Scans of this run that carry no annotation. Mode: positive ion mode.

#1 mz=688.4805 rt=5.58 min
ProductMz: 233.008,251.012,308.055,516.168,576.164,628.255,629.255,631.220,632.237,686.244
RelativeIntensity: 326,1000,354,586,503,984,403,769,345,752

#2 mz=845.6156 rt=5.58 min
ProductMz: 279.001,297.005,561.159,673.250,733.250,734.256,785.337,786.340,842.380,843.379
RelativeIntensity: 997,481,805,613,700,327,1000,562,516,488

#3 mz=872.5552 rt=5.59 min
ProductMz: 321.079,326.070,344.077,354.060,372.065,390.072,507.148,812.266,813.300,814.301
RelativeIntensity: 278,461,376,337,422,369,282,737,1000,510

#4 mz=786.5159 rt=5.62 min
ProductMz: 272.078,282.061,300.065,346.056,554.171,614.174,666.256,726.260,727.281,728.285
RelativeIntensity: 212,277,413,606,291,239,274,1000,503,228

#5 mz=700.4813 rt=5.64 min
ProductMz: 256.108,274.116,320.119,416.164,528.276,529.277,588.289,589.299,640.391,641.393
RelativeIntensity: 240,321,512,318,731,281,466,161,1000,426

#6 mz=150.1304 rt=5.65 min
ProductMz: 134.083,135.092,136.094
RelativeIntensity: 145,1000,119

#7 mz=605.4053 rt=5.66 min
ProductMz: 150.111,225.058,320.154,433.214,490.264,493.228,545.324,546.321,602.375,603.378
RelativeIntensity: 658,540,266,640,561,748,1000,350,1000,642

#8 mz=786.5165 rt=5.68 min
ProductMz: 282.120,300.132,346.131,347.136,615.332,675.361,705.467,726.417,727.445,728.444
RelativeIntensity: 460,402,1000,310,334,237,483,605,954,465

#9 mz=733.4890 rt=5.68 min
ProductMz: 337.052,449.170,561.283,562.280,603.287,621.296,673.394,674.396,730.444,731.470
RelativeIntensity: 138,311,778,240,170,399,1000,382,155,277

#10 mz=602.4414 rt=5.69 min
ProductMz: 177.071,225.059,319.154,432.269,433.215,490.260,493.222,545.323,563.302,600.365
RelativeIntensity: 399,689,670,630,443,1000,704,862,695,645

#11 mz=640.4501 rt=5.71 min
ProductMz: 150.113,253.042,313.147,385.192,397.240,567.323,636.391,637.427,637.832,638.452
RelativeIntensity: 383,790,361,429,338,406,368,646,331,1000

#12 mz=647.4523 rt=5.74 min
ProductMz: 391.420,405.368,423.380,517.536,535.554,536.559,537.562,607.658,643.733,645.738
RelativeIntensity: 88,114,386,304,1000,316,161,157,105,209

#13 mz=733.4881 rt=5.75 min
ProductMz: 150.193,233.173,561.580,562.593,621.626,669.712,673.754,674.767,730.838,731.871
RelativeIntensity: 266,236,826,612,302,260,1000,421,255,770

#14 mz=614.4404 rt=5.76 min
ProductMz: 150.194,151.200,333.322,346.392,372.340,390.354,502.529,503.539,611.686,612.695
RelativeIntensity: 155,142,170,142,194,470,1000,297,133,130

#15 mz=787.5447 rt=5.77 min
ProductMz: 277.274,323.300,361.365,593.670,615.662,616.660,705.847,727.837,728.835,785.888
RelativeIntensity: 256,179,195,179,263,227,281,1000,583,178

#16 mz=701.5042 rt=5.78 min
ProductMz: 150.191,274.271,361.386,362.390,417.408,528.553,589.628,640.736,669.751,699.789
RelativeIntensity: 327,339,1000,846,417,327,638,394,366,437

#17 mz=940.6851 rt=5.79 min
ProductMz: 150.194,374.322,544.519,656.702,657.708,768.869,769.870,828.922,881.052,882.053
RelativeIntensity: 382,807,837,860,476,1000,618,691,818,472

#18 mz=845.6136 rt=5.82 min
ProductMz: 261.052,279.058,297.067,449.161,561.276,673.387,674.391,733.401,785.497,786.504
RelativeIntensity: 302,1000,571,264,686,526,231,438,705,336

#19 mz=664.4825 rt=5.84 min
ProductMz: 278.108,324.113,334.163,380.167,550.302,551.314,552.289,553.294,661.397,662.418
RelativeIntensity: 349,214,285,178,523,168,843,310,211,1000

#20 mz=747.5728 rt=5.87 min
ProductMz: 150.113,521.253,523.263,524.268,633.363,635.382,636.379,637.372,744.449,745.462
RelativeIntensity: 400,327,337,257,431,766,242,214,340,1000

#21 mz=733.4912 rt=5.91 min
ProductMz: 279.059,297.067,449.162,561.278,562.281,621.293,673.391,674.396,730.443,731.448
RelativeIntensity: 570,252,231,556,216,412,1000,433,389,211

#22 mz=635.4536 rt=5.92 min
ProductMz: 409.140,411.157,412.159,521.249,522.256,523.266,524.269,577.311,579.332,633.370
RelativeIntensity: 103,68,48,489,136,457,179,47,40,1000

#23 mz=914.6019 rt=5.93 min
ProductMz: 308.133,326.143,354.131,418.145,570.245,682.360,794.473,854.483,855.502,856.501
RelativeIntensity: 421,423,427,444,363,475,394,1000,605,601

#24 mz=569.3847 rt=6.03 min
ProductMz: 329.325,401.374
RelativeIntensity: 400,1000

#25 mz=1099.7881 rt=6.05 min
ProductMz: 263.315,313.319,314.326,315.323,553.630,554.634,555.636,569.633,570.640,647.724
RelativeIntensity: 65,899,141,87,1000,344,93,159,40,39

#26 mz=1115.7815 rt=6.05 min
ProductMz: 313.315,377.285,553.625,569.636,570.638,571.630,647.737,1054.219,1057.177,1114.254
RelativeIntensity: 73,54,82,1000,304,80,101,53,61,50

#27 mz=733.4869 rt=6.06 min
ProductMz: 239.199,279.211,294.263,391.451,392.458,477.530,478.530,673.757,730.846,731.847
RelativeIntensity: 305,381,682,1000,330,771,338,444,586,462

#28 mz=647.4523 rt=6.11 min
ProductMz: 213.168,365.348,391.443,423.379,477.519,535.551,536.554,537.564,589.692,590.693
RelativeIntensity: 279,130,175,303,362,1000,345,382,649,185

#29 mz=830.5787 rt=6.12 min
ProductMz: 277.225,295.243,334.307,486.486,598.664,658.704,768.861,770.880,771.881,828.909
RelativeIntensity: 494,468,644,464,337,499,386,1000,464,726

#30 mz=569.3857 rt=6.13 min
ProductMz: 329.319,401.365,402.365,565.628,566.618,566.862,567.638
RelativeIntensity: 398,459,179,510,1000,143,347

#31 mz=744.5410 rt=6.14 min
ProductMz: 251.200,269.217,515.549,572.629,575.595,627.721,635.644,684.806,687.770,742.834
RelativeIntensity: 764,674,293,469,451,276,255,583,1000,352

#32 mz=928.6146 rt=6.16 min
ProductMz: 308.297,326.315,344.330,372.336,390.354,696.735,808.913,868.963,869.977,870.983
RelativeIntensity: 382,663,619,500,506,334,346,720,1000,347

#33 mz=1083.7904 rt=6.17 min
ProductMz: 261.240,312.311,313.315,314.313,362.396,553.623,554.626,745.852,976.005,1016.162
RelativeIntensity: 155,127,904,138,182,1000,380,155,113,119

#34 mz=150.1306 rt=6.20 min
ProductMz: 134.152,135.161,136.165
RelativeIntensity: 190,1000,90

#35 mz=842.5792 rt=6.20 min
ProductMz: 254.261,282.267,300.285,318.303,346.309,498.488,610.659,670.708,782.875,783.885
RelativeIntensity: 372,401,694,489,1000,451,626,604,947,443

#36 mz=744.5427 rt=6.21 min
ProductMz: 251.198,269.215,460.456,572.626,632.670,633.680,684.798,685.800,687.760,742.830
RelativeIntensity: 1000,245,373,484,330,213,462,247,323,317

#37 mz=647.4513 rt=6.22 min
ProductMz: 150.193,423.371,475.500,535.542,536.547,537.556,587.670,588.667,589.683,645.732
RelativeIntensity: 320,275,527,943,402,242,1000,327,214,919

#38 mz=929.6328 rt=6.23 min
ProductMz: 280.283,321.315,326.312,349.322,372.335,390.349,696.722,868.954,869.976,870.983
RelativeIntensity: 277,398,392,325,489,361,274,482,1000,548

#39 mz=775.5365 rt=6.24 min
ProductMz: 136.168,137.171,150.191,421.307,439.334,551.506,645.671,663.672,772.885,773.890
RelativeIntensity: 333,350,1000,278,500,461,617,1000,700,567

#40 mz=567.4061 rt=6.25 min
ProductMz: 227.053,277.322,313.310,314.325,327.333,328.334,329.333,504.650,564.665,565.651
RelativeIntensity: 45,71,853,176,1000,181,70,37,102,139

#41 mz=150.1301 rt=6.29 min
ProductMz: 134.125,135.133,136.136
RelativeIntensity: 142,1000,103

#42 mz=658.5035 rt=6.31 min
ProductMz: 207.111,225.126,377.274,434.341,489.419,546.491,547.493,549.454,601.569,602.570
RelativeIntensity: 159,748,265,382,737,781,278,694,1000,178

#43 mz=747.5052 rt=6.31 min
ProductMz: 251.143,424.360,554.520,576.504,666.667,687.626,688.656,689.663,744.696,745.690
RelativeIntensity: 393,196,263,299,380,393,1000,353,278,240

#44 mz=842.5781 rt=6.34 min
ProductMz: 254.211,300.225,305.216,346.238,610.535,671.583,761.764,782.720,783.742,784.749
RelativeIntensity: 260,404,483,1000,320,287,388,410,999,416

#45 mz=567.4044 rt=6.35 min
ProductMz: 150.161,227.003,263.259,313.254,327.256,329.246,401.281,564.558
RelativeIntensity: 251,190,256,327,265,1000,318,289

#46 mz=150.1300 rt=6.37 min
ProductMz: 134.122,135.128,136.133
RelativeIntensity: 152,1000,106

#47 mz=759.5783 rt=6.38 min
ProductMz: 150.155,472.349,535.421,584.490,644.535,647.563,648.562,696.639,756.669,757.676
RelativeIntensity: 757,204,408,230,163,781,563,243,1000,709

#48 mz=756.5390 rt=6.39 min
ProductMz: 150.155,320.207,472.350,535.415,584.502,585.506,644.518,647.567,696.642,697.637
RelativeIntensity: 1000,216,601,410,387,266,395,539,419,200

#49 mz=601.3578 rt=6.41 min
ProductMz: 150.163,319.234,329.229,433.233,434.246,435.234,537.492,538.471
RelativeIntensity: 797,378,1000,784,635,649,811,662

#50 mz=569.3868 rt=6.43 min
ProductMz: 150.155,151.162,326.308,327.288,371.387,567.565
RelativeIntensity: 1000,184,49,63,50,57

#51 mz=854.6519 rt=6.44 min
ProductMz: 500.347,518.360,519.360,531.442,630.508,631.513,742.655,743.654,744.638,852.230
RelativeIntensity: 220,782,262,175,989,304,1000,429,226,212

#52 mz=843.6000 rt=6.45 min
ProductMz: 300.212,346.225,489.380,518.362,558.404,601.522,610.514,670.543,782.688,783.721
RelativeIntensity: 762,1000,294,222,257,317,317,294,235,423

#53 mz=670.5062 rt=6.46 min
ProductMz: 316.222,334.242,428.384,446.403,447.406,558.564,559.570,560.575,601.557
RelativeIntensity: 54,112,74,522,124,1000,365,68,33

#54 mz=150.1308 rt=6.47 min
ProductMz: 120.124,134.142,135.151,136.156
RelativeIntensity: 46,122,1000,79

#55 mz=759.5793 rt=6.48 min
ProductMz: 320.260,423.343,535.506,536.512,647.670,648.675,649.673,756.793,757.291,757.809
RelativeIntensity: 63,145,469,150,1000,379,92,568,351,352

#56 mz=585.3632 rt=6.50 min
ProductMz: 295.278,312.284,313.290,314.292,315.290,345.272,346.272,347.272,581.691,583.657
RelativeIntensity: 47,272,1000,233,104,682,220,87,33,39

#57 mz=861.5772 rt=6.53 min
ProductMz: 287.193,293.206,311.221,333.209,351.230,689.658,745.739,801.822,803.836,859.918
RelativeIntensity: 587,592,621,654,561,533,444,1000,805,621

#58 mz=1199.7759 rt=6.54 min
ProductMz: 387.327,575.635,704.647,759.839,900.885,921.890,922.910,923.915,1197.135,1198.171
RelativeIntensity: 236,241,251,241,251,1000,714,442,276,422

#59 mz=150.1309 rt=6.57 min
ProductMz: 120.123,134.142,135.152,136.154
RelativeIntensity: 49,181,1000,114

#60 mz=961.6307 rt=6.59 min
ProductMz: 285.211,303.230,331.233,349.248,367.269,898.946,899.943,901.908,958.987,959.999
RelativeIntensity: 461,623,338,682,338,288,289,377,541,1000

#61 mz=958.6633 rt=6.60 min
ProductMz: 285.211,303.228,331.236,349.249,388.308,614.574,726.739,898.948,899.945,901.914
RelativeIntensity: 542,927,580,900,567,550,761,1000,781,536

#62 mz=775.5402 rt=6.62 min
ProductMz: 267.180,551.463,552.475,589.532,605.605,607.550,663.633,664.633,665.642,719.718
RelativeIntensity: 173,289,155,169,145,178,1000,389,350,186

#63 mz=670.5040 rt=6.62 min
ProductMz: 150.169,334.248,446.400,558.567,559.570,648.316,667.026,667.354,668.026,668.730
RelativeIntensity: 249,200,440,1000,357,195,351,386,278,219

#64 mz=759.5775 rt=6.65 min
ProductMz: 150.098,515.275,517.212,535.213,536.216,645.318,647.316,648.321,756.384,757.412
RelativeIntensity: 117,169,92,515,225,117,1000,413,206,537

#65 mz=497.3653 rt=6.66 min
ProductMz: 158.928,329.109,495.278
RelativeIntensity: 1000,862,655

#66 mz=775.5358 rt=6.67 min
ProductMz: 267.033,285.039,335.152,551.168,605.279,663.272,664.279,665.287,717.382,773.418
RelativeIntensity: 642,247,160,214,223,1000,263,457,315,217

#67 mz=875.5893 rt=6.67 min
ProductMz: 259.045,305.041,323.049,700.332,703.296,812.436,815.396,816.398,872.442,873.448
RelativeIntensity: 392,570,750,294,327,364,626,356,1000,693

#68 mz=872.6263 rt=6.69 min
ProductMz: 259.047,305.042,323.049,588.230,700.335,703.295,812.434,813.441,815.398,870.433
RelativeIntensity: 447,804,882,682,758,562,884,434,1000,581

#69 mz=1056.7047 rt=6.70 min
ProductMz: 334.111,352.120,362.102,370.121,380.106,398.113,444.111,936.459,996.477,997.487
RelativeIntensity: 694,936,374,452,724,1000,910,381,735,635

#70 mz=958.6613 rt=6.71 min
ProductMz: 285.058,303.062,314.113,342.102,349.055,847.379,898.460,899.459,901.428,956.455
RelativeIntensity: 412,347,394,370,1000,340,375,516,458,355

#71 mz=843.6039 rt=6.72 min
ProductMz: 150.102,296.104,305.085,323.096,407.210,649.344,671.329,775.364,783.426,784.435
RelativeIntensity: 348,255,263,378,320,252,581,373,1000,635

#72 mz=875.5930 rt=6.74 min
ProductMz: 259.046,277.053,287.037,305.044,323.050,703.299,815.402,816.406,872.448,873.452
RelativeIntensity: 483,318,396,720,1000,308,655,510,654,527

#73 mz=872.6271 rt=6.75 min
ProductMz: 259.048,277.054,287.036,305.042,323.048,588.231,700.334,703.297,812.435,815.399
RelativeIntensity: 326,322,326,714,1000,352,457,372,567,729

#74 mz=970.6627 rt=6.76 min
ProductMz: 308.106,326.111,354.101,372.107,400.098,418.103,626.237,738.340,910.455,911.460
RelativeIntensity: 397,617,401,426,515,835,508,497,1000,568

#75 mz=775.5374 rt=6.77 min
ProductMz: 150.093,221.038,249.025,265.024,267.034,551.169,663.275,664.280,665.287,773.419
RelativeIntensity: 303,508,438,399,1000,312,673,333,571,571

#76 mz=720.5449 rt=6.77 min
ProductMz: 278.086,324.083,390.191,392.201,454.186,496.194,497.189,548.277,608.295,609.297
RelativeIntensity: 585,412,233,242,263,674,231,248,1000,461

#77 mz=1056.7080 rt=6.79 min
ProductMz: 352.122,377.046,380.109,398.113,444.115,772.335,884.428,936.478,997.518,998.499
RelativeIntensity: 968,772,927,626,927,585,638,687,1000,695

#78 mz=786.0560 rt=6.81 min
ProductMz: 279.028,672.300,673.305,674.327,677.279,729.382,783.396,783.719,784.051,784.412
RelativeIntensity: 44,74,51,80,129,71,309,388,336,1000

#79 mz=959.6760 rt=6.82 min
ProductMz: 303.067,313.050,331.059,342.103,349.062,623.166,735.285,847.384,899.452,902.451
RelativeIntensity: 576,352,438,355,1000,328,352,566,355,617

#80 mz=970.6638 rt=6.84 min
ProductMz: 308.272,326.288,354.294,372.312,400.317,418.330,626.580,738.749,910.955,911.961
RelativeIntensity: 497,522,520,491,540,760,520,505,1000,745

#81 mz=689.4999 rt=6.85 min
ProductMz: 353.246,403.385,465.407,466.405,467.415,521.499,577.572,578.574,579.584,687.764
RelativeIntensity: 97,71,277,165,57,57,1000,520,234,74

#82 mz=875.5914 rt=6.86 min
ProductMz: 259.189,277.203,287.195,305.211,323.226,812.886,813.885,815.847,872.925,873.934
RelativeIntensity: 321,269,269,524,1000,371,251,465,880,614

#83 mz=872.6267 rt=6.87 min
ProductMz: 259.189,305.214,323.226,588.560,700.722,701.718,812.884,813.887,815.852,870.916
RelativeIntensity: 417,556,1000,303,462,236,383,251,356,351

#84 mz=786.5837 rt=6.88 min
ProductMz: 279.186,297.201,505.453,562.530,617.618,674.694,677.660,729.781,730.784,784.843
RelativeIntensity: 597,352,528,235,736,391,621,1000,250,194

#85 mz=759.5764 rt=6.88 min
ProductMz: 423.343,431.400,517.496,535.507,536.517,645.671,647.676,648.681,691.751,757.829
RelativeIntensity: 469,310,261,666,353,409,1000,454,676,984

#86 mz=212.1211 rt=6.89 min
ProductMz: 119.103,195.159,196.163
RelativeIntensity: 949,1000,247

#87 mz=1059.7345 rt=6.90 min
ProductMz: 303.235,313.220,331.238,377.257,444.362,827.853,1000.069,1001.077,1057.120,1058.129
RelativeIntensity: 373,297,564,505,343,328,354,347,381,1000

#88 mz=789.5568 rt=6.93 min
ProductMz: 279.188,297.205,505.457,617.620,618.625,677.663,729.787,730.787,786.865,787.870
RelativeIntensity: 842,352,408,832,279,480,1000,536,456,307

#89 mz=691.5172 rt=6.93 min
ProductMz: 355.264,377.359,465.408,467.425,468.426,577.576,578.581,579.591,580.595,689.741
RelativeIntensity: 55,49,169,154,61,439,220,546,213,1000

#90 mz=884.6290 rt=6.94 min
ProductMz: 300.268,328.270,374.294,600.563,601.568,712.728,713.733,772.770,824.893,825.896
RelativeIntensity: 256,313,605,700,313,778,354,287,1000,470

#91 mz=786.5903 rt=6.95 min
ProductMz: 279.189,297.204,505.457,562.536,617.619,674.701,677.664,729.788,730.791,784.844
RelativeIntensity: 575,340,397,197,688,255,429,1000,273,176

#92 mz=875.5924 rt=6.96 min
ProductMz: 245.170,259.190,277.209,287.198,305.213,323.228,815.861,816.857,872.937,873.946
RelativeIntensity: 236,502,253,408,541,1000,286,168,240,235

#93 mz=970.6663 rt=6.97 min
ProductMz: 308.271,326.293,354.297,372.310,400.314,418.329,626.583,738.746,910.952,911.977
RelativeIntensity: 336,464,984,325,608,677,373,333,659,1000

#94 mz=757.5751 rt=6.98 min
ProductMz: 299.167,431.402,432.393,515.561,516.558,535.514,645.672,646.668,647.680,691.756
RelativeIntensity: 450,714,544,660,563,474,1000,485,868,679

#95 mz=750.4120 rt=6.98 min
ProductMz: 164.205,469.476,653.549,693.590,694.600,695.596,709.631,710.634,711.632,712.635
RelativeIntensity: 59,236,72,210,115,128,1000,405,443,163

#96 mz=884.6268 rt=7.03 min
ProductMz: 282.255,374.298,488.399,600.574,601.564,712.730,713.736,772.777,824.899,825.903
RelativeIntensity: 224,593,323,687,325,1000,358,292,864,595

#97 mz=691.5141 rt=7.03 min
ProductMz: 353.250,465.417,466.420,467.423,577.581,578.586,579.597,580.597,667.714,689.748
RelativeIntensity: 52,226,91,45,503,173,141,60,49,1000

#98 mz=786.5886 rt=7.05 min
ProductMz: 233.166,251.184,261.171,279.189,297.207,505.455,617.626,677.665,729.790,784.854
RelativeIntensity: 160,171,274,1000,429,223,404,199,559,133

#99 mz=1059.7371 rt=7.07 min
ProductMz: 285.220,313.219,331.238,359.243,377.259,715.692,1000.075,1001.079,1057.137,1058.133
RelativeIntensity: 285,283,270,278,1000,294,521,337,327,538

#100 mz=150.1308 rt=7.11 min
ProductMz: 120.062,134.071,135.081,136.084
RelativeIntensity: 53,170,1000,91

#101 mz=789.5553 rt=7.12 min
ProductMz: 233.039,261.029,279.037,280.041,297.044,505.183,617.289,677.299,729.395,730.394
RelativeIntensity: 158,164,1000,136,409,166,210,205,380,210

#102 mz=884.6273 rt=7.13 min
ProductMz: 328.094,356.088,374.090,375.089,600.238,712.341,772.349,824.450,825.450,881.515
RelativeIntensity: 242,230,583,250,930,931,373,1000,614,273

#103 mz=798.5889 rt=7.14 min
ProductMz: 150.102,462.124,500.168,556.219,557.218,574.228,575.224,686.334,687.336,688.338
RelativeIntensity: 286,239,133,141,141,743,292,1000,557,152

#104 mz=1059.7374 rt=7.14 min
ProductMz: 313.050,331.056,359.048,377.053,715.305,997.539,999.520,1000.532,1056.559,1057.563
RelativeIntensity: 379,485,387,1000,375,420,857,375,576,778

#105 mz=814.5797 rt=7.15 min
ProductMz: 136.088,150.100,297.049,353.095,680.259,740.954,797.334,811.428,811.884,812.458
RelativeIntensity: 201,1000,179,192,126,138,135,359,126,230

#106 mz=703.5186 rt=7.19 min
ProductMz: 286.093,322.108,367.069,461.164,479.170,480.177,591.276,592.279,593.278,647.323
RelativeIntensity: 34,39,70,55,325,77,1000,322,50,38

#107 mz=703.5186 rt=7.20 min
ProductMz: 286.105,322.122,367.087,434.232,461.188,479.196,480.200,591.307,592.311,593.312
RelativeIntensity: 47,56,50,34,57,309,78,1000,308,78

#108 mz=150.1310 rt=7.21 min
ProductMz: 120.067,134.079,135.087,136.091
RelativeIntensity: 33,181,1000,110

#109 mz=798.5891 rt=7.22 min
ProductMz: 444.138,462.146,463.151,518.199,574.258,575.258,686.364,687.368,688.370,742.413
RelativeIntensity: 147,272,97,97,477,220,1000,442,92,74

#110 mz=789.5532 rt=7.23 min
ProductMz: 233.049,261.047,279.049,297.056,353.108,617.323,677.330,729.419,730.438,786.501
RelativeIntensity: 272,260,1000,325,208,447,258,541,311,208

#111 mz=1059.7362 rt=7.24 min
ProductMz: 303.080,313.070,331.076,359.062,377.072,395.078,997.591,999.579,1056.631,1057.616
RelativeIntensity: 224,260,359,349,1000,218,211,316,231,313

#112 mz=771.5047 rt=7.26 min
ProductMz: 150.112,485.220,488.237,591.305,592.313,593.311,703.418,704.418,705.427,769.454
RelativeIntensity: 75,71,43,270,87,68,1000,515,125,71

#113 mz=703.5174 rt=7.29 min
ProductMz: 286.212,304.226,322.241,350.239,434.390,462.387,479.374,480.382,591.523,592.527
RelativeIntensity: 128,155,232,176,130,65,293,93,1000,327

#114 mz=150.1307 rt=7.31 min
ProductMz: 120.109,134.126,135.136,136.140
RelativeIntensity: 32,117,1000,114

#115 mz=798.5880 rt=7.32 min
ProductMz: 136.142,388.229,444.298,462.316,500.383,556.447,574.461,575.467,686.614,687.621
RelativeIntensity: 403,143,280,283,137,206,1000,174,689,794

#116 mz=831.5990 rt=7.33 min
ProductMz: 150.165,477.315,495.340,496.342,589.466,607.483,608.487,701.618,719.636,720.642
RelativeIntensity: 554,327,191,195,420,585,311,260,1000,450

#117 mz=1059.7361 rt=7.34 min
ProductMz: 285.179,331.197,377.210,395.227,537.520,538.526,539.523,540.521,999.942,1057.999
RelativeIntensity: 444,499,1000,542,428,481,640,717,431,435

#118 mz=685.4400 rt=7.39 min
ProductMz: 685.437
RelativeIntensity: 1000

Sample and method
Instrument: micrOTOF-Q II
Study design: A tomato plant grown in a garden was swabbed with ethyl acetate soaked swabs at stems, branches, leaves and surrounding soil.
Run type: blank
Title: Tomato Plant 3D Swabs with controls
Repository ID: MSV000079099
